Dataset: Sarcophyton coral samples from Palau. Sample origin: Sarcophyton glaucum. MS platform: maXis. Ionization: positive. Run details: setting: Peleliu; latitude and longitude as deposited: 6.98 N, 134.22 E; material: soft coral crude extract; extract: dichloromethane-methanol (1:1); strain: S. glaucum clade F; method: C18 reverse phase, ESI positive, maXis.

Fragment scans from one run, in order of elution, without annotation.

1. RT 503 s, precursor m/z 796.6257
184.0546(999)
104.0804(80)
796.6276(73)
185.0579(56)

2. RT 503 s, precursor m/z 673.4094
546.5229(999)
528.5138(983)
356.1865(891)
340.1905(780)
262.2391(740)
339.1850(641)
547.5260(449)
357.1936(442)
529.5154(429)
670.4156(381)
671.4216(360)
341.1960(345)
308.2855(238)
219.0853(220)
355.1791(203)
193.1012(176)
548.5370(171)
263.2413(119)
353.1974(118)
354.2005(114)
358.1957(103)
613.4363(102)
206.0732(90)
355.2117(87)
119.0595(82)
530.5166(75)
289.1599(73)
309.2878(66)
670.9664(66)
280.2526(65)
97.0739(61)
549.5348(57)
653.5444(56)
133.0775(54)
245.2110(53)
264.2552(53)

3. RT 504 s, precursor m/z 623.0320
623.0317(999)
540.0043(906)
339.1838(444)
477.9856(326)
558.0156(276)
393.9642(219)
475.9886(190)
455.9826(155)
415.9674(128)
413.9713(120)
331.9445(111)
541.0081(104)
351.9512(80)
340.1877(78)
289.9304(56)
291.9258(49)
457.9781(43)
269.9225(41)
373.9601(39)
333.9379(37)

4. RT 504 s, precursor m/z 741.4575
184.0547(999)
741.4569(692)
489.2420(107)
493.2737(94)

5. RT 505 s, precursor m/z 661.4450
357.1953(999)
659.4310(399)
358.1991(314)
661.4453(301)
339.1828(201)
658.4174(153)
355.1794(140)
343.2137(102)
341.1968(88)
342.2012(86)
359.2085(81)
337.1676(72)
340.1885(69)
317.2026(66)
356.1829(64)
327.2186(60)
516.5088(54)
534.5219(50)
161.1120(50)
374.1982(49)
371.1762(47)
185.1149(47)
299.1853(44)
215.1238(44)
271.1962(43)

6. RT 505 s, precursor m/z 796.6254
184.0545(999)
104.0806(82)
793.4792(56)
796.6239(51)
185.0576(50)

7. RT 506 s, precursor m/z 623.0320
623.0323(999)
540.0049(913)
339.1839(402)
477.9853(350)
558.0155(279)
393.9644(204)
475.9890(196)
455.9829(190)
413.9698(133)
331.9446(125)
415.9666(120)
541.0085(97)
340.1887(89)
351.9518(87)
289.9322(67)
457.9792(54)
290.9168(49)
269.9242(43)
478.9852(40)
329.9473(40)
559.0151(38)
395.9593(38)
311.9380(37)

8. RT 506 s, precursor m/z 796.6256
184.0548(999)
104.0802(86)
796.6223(67)
185.0582(67)
132.0782(42)

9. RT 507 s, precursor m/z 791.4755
184.0544(999)
791.4756(243)
789.5190(83)
731.5009(67)
489.2425(53)
732.5016(52)
788.5792(48)

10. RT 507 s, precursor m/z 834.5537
832.5978(999)
631.5311(596)
305.2023(404)
184.0565(290)
632.5303(253)
649.5423(202)
104.0810(163)
132.0767(134)
155.1588(119)
309.3066(95)
392.2352(93)
650.5426(84)
85.0722(83)
253.2746(79)
775.5316(78)
831.5695(74)
277.2068(67)
169.1731(62)
814.5950(51)
633.5418(50)
141.1409(48)
323.2129(44)
651.5418(42)
425.3034(41)
306.2033(41)

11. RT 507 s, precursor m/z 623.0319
623.0314(999)
540.0037(907)
339.1835(343)
477.9860(340)
558.0154(285)
393.9642(212)
475.9904(184)
455.9816(178)
331.9451(121)
415.9661(121)
413.9711(117)
541.0062(114)
351.9512(82)
340.1892(65)
457.9794(59)
289.9307(56)
341.1981(46)
269.9249(44)
559.0176(42)
353.9470(39)
333.9416(38)

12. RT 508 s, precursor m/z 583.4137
157.0798(999)
145.0790(921)
171.0970(900)
173.1130(828)
209.1147(770)
107.0592(733)
143.0634(713)
183.0983(693)
119.0602(671)
133.0782(658)
131.0614(657)
235.1339(650)
165.0703(578)
223.1318(573)
199.1310(545)
261.1494(542)
159.0945(534)
197.1149(525)
169.0819(523)
121.0770(522)
195.0979(517)
221.1172(517)
275.1670(451)
211.1327(437)
147.0954(389)
249.1492(375)
185.1143(360)
263.1635(346)
237.1479(330)
207.0997(326)
247.1317(309)
203.1271(306)
181.1024(304)
181.0824(303)
191.1239(301)
135.0942(291)

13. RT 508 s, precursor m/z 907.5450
907.5447(999)
659.3636(61)
651.3016(35)
660.3699(23)
904.6815(12)
903.6824(11)
745.4893(10)
905.5820(10)
313.2636(10)
698.4221(8)
497.3053(7)
314.2673(7)
538.5164(6)
904.5880(6)
746.4891(6)

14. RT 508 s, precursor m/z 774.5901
774.5907(999)
184.0549(824)
104.0802(191)
185.0578(90)
132.0795(64)
428.3666(54)

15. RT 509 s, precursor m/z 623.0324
623.0318(999)
540.0038(779)
339.1837(377)
477.9846(275)
558.0144(239)
393.9633(160)
455.9827(148)
475.9883(141)
415.9663(94)
413.9716(88)
541.0065(84)
331.9441(83)
340.1864(76)
351.9507(55)
457.9812(54)
289.9313(46)
620.4081(38)
559.0145(38)
269.9239(37)

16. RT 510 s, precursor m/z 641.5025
516.4749(999)
498.4641(756)
260.2240(368)
517.4802(364)
499.4647(278)
518.4885(254)
334.3014(212)
355.1794(186)
341.1999(175)
500.4775(165)
520.5065(114)
339.1836(112)
502.4927(111)
109.0748(103)
639.4096(100)
123.0925(90)
95.0576(85)
280.2506(82)
335.3054(81)
261.2270(76)
243.1967(75)
356.1842(67)
262.2404(67)
501.4801(60)
327.2193(59)
264.2558(54)
397.1916(49)
325.2050(45)
357.1932(45)
638.5074(45)
121.0754(41)

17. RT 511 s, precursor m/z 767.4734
767.4735(999)
184.0545(695)
491.2569(154)
517.2748(107)
492.2622(46)
518.2778(38)
185.0580(34)

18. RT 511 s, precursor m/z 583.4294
583.4338(999)
307.2163(602)
161.1114(438)
333.2332(436)
173.1124(415)
135.0933(409)
147.0950(385)
175.1279(370)
133.0782(356)
145.0785(326)
171.0973(326)
121.0767(325)
159.0952(323)
105.0427(295)
107.0592(294)
199.1290(286)
259.1920(270)
119.0604(256)
215.1632(255)
157.0802(252)
565.4218(245)
93.0418(237)
241.1801(229)
209.1148(223)
185.1141(222)
131.0614(203)
149.1103(200)
187.1288(193)
197.1143(189)
109.0749(180)
169.0821(174)
95.0584(171)
163.1276(162)
491.3829(160)
183.0992(151)
213.1469(150)

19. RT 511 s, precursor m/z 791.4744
791.4742(999)
184.0544(304)
515.2593(166)
517.2742(146)
516.2620(56)
518.2781(47)
731.4969(22)
243.0687(19)
456.3982(18)
104.0793(17)
789.5102(16)
788.5732(14)

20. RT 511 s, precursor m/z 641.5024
516.4749(999)
498.4635(707)
517.4763(391)
260.2234(381)
334.3007(292)
499.4673(291)
518.4919(256)
339.1859(253)
355.1808(225)
500.4797(205)
262.2399(187)
341.2001(166)
520.5053(161)
639.4205(150)
502.4954(123)
280.2503(111)
95.0583(91)
264.2543(90)
109.0744(87)
357.2008(81)
123.0933(77)
327.2196(73)
261.2253(60)
353.1639(56)
340.1897(54)
309.2061(54)
356.1812(53)
387.2113(50)
519.4962(46)
243.1917(46)
501.4908(46)
638.4058(44)
638.5051(43)
133.0763(42)
326.1769(42)
165.1429(42)

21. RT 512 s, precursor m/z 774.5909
184.0548(999)
774.5909(940)
104.0804(179)
185.0572(78)
132.0787(66)
428.3669(60)
772.6310(53)

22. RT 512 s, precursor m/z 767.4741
184.0544(999)
767.4741(557)
491.2583(113)
517.2766(72)
185.0571(44)

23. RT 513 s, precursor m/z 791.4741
791.4740(999)
184.0548(817)
515.2607(155)
517.2749(121)
456.3996(72)
731.4985(55)
516.2606(54)
518.2773(43)

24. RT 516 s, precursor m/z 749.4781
749.4776(999)
184.0547(805)
339.1841(371)
433.2668(149)
361.2653(101)
613.5563(69)
340.1865(66)
428.3683(58)
185.0582(54)
746.6073(53)
747.4586(42)
434.2708(41)
747.6071(38)

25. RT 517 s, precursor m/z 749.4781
749.4778(999)
184.0546(469)
339.1835(429)
433.2655(173)
340.1872(90)
361.2645(70)
434.2700(61)
613.5558(48)
185.0572(37)
428.3699(35)
746.6025(33)
747.6021(25)
392.2847(22)

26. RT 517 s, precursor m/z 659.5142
534.4855(999)
516.4749(798)
262.2395(691)
535.4886(360)
517.4781(334)
296.2482(190)
263.2438(140)
486.4662(98)
657.4363(76)
518.4824(68)
498.4621(63)
355.1778(63)
339.1818(61)
536.4944(61)
350.2967(59)
245.2127(55)
274.2389(52)
292.2513(48)
126.0069(45)
357.1935(42)

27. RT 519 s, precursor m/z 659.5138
534.4855(999)
516.4756(831)
262.2395(723)
517.4781(344)
535.4899(325)
296.2473(182)
263.2426(160)
355.1786(86)
498.4631(70)
518.4826(67)
350.2964(66)
486.4641(60)
245.2122(52)
536.4921(50)
292.2529(49)
278.2361(43)
126.0074(43)
356.1850(42)

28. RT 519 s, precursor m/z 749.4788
749.4778(999)
184.0544(981)
339.1845(469)
433.2664(390)
361.2663(129)
434.2701(110)
340.1880(100)
746.6033(89)
613.5571(82)
747.6033(65)
185.0574(60)
428.3694(54)

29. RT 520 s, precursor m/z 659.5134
534.4853(999)
516.4746(893)
262.2392(833)
535.4898(422)
517.4790(367)
296.2470(214)
263.2425(182)
486.4650(87)
350.2985(80)
498.4621(78)
536.4941(73)
292.2516(67)
355.1779(65)
278.2360(59)
518.4818(56)
657.4385(45)
245.2121(42)
487.4676(42)
274.2402(41)
297.2509(40)

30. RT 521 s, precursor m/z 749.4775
749.4775(999)
339.1835(335)
184.0544(298)
433.2656(210)
434.2702(76)
340.1882(75)
361.2655(33)
746.6035(32)
185.0587(24)
613.5556(22)
428.3658(18)
747.6073(16)

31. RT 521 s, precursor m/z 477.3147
477.3144(999)
153.0336(561)
171.0465(444)
365.1834(204)
417.2896(149)
125.0352(124)
305.1610(112)
165.0706(84)
135.0202(66)
154.0366(66)
366.1872(58)
475.3361(43)
418.2919(42)
474.3469(37)
253.0479(27)
79.0244(26)

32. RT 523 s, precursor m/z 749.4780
749.4777(999)
184.0547(679)
339.1846(286)
433.2660(156)
361.2641(81)
746.5975(81)
340.1868(73)
613.5540(64)
185.0567(50)
747.6071(49)
434.2712(48)
428.3704(40)
392.2842(34)
747.4672(33)
359.2481(28)

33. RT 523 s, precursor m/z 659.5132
534.4866(999)
516.4744(800)
262.2400(756)
535.4898(390)
517.4789(345)
263.2427(167)
296.2463(154)
657.4362(154)
536.4927(89)
355.1792(87)
350.2984(77)
498.4638(74)
486.4640(71)
292.2524(66)
518.4857(65)
274.2404(49)
126.0080(48)
245.2130(46)
656.5730(43)

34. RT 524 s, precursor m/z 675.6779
338.3319(999)
321.3039(301)
339.3356(243)
303.2940(177)
673.4399(136)
339.1835(92)
341.1998(84)
135.0937(83)
322.3070(67)
156.1162(64)
111.0909(59)
548.5377(57)
530.5246(45)
97.0741(43)
125.0715(42)
142.0988(42)
198.1675(41)
184.1519(41)

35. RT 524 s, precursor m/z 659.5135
534.4853(999)
516.4758(851)
262.2398(668)
535.4896(389)
517.4796(329)
355.1795(305)
657.4364(205)
296.2460(195)
263.2426(169)
350.2966(85)
536.4907(82)
656.5721(78)
486.4650(77)
356.1858(66)
518.4794(65)
245.2107(59)
498.4620(57)
274.2412(55)
292.2534(55)
656.4421(51)
297.2515(49)
278.2350(44)

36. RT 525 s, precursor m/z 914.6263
257.2130(999)
554.4933(954)
572.5027(892)
280.2509(809)
394.3244(589)
376.3143(509)
911.7231(503)
573.5043(500)
274.2397(454)
555.4945(444)
910.7200(430)
275.2256(351)
104.0798(291)
536.4793(290)
281.2540(273)
896.6093(267)
912.7288(264)
734.5594(261)
556.5031(222)
395.3292(209)
911.5650(202)
510.3889(200)
179.1601(195)
258.2162(195)
735.5580(176)
910.5611(171)
292.2486(153)
897.6206(147)
109.0748(135)
743.4703(134)
81.0407(126)
377.3174(122)
340.2775(108)
184.0542(102)
537.4767(102)
276.2292(101)

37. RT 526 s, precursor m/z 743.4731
184.0545(999)
743.4758(198)
428.3683(116)
740.4839(68)
185.0567(66)

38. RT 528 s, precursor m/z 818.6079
184.0548(999)
759.5333(992)
818.6071(784)
760.5383(572)
635.5377(399)
146.9595(358)
816.6049(163)
636.5409(161)
798.5873(154)
761.5390(134)
613.5547(125)
815.6345(84)
799.5956(82)
614.5605(77)
86.0668(70)
637.5500(70)
763.5146(65)
185.0589(51)
814.6268(44)
104.0801(40)

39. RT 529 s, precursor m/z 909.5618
909.5604(999)
659.3656(57)
653.3142(19)
660.3679(17)
104.0804(13)
654.3151(9)
313.2585(8)
747.5029(8)
184.0555(8)
314.2643(6)

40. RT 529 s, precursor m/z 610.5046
610.5040(999)
355.1801(384)
295.1794(259)
356.1845(111)
151.1268(109)
357.1930(100)
84.9986(84)
193.1405(82)
144.0793(54)
175.1283(49)
296.1799(47)
237.0601(41)
95.0577(38)
109.0745(38)
337.1733(37)
608.6687(27)
165.1421(26)
239.2229(25)
354.2563(23)
149.1102(23)
81.0395(22)
291.1466(21)
607.3989(20)
133.0768(19)
325.2036(19)
341.2017(18)
257.2339(18)
171.0458(17)
152.1281(17)
184.0525(17)
608.4335(16)
147.0945(16)
311.1833(16)
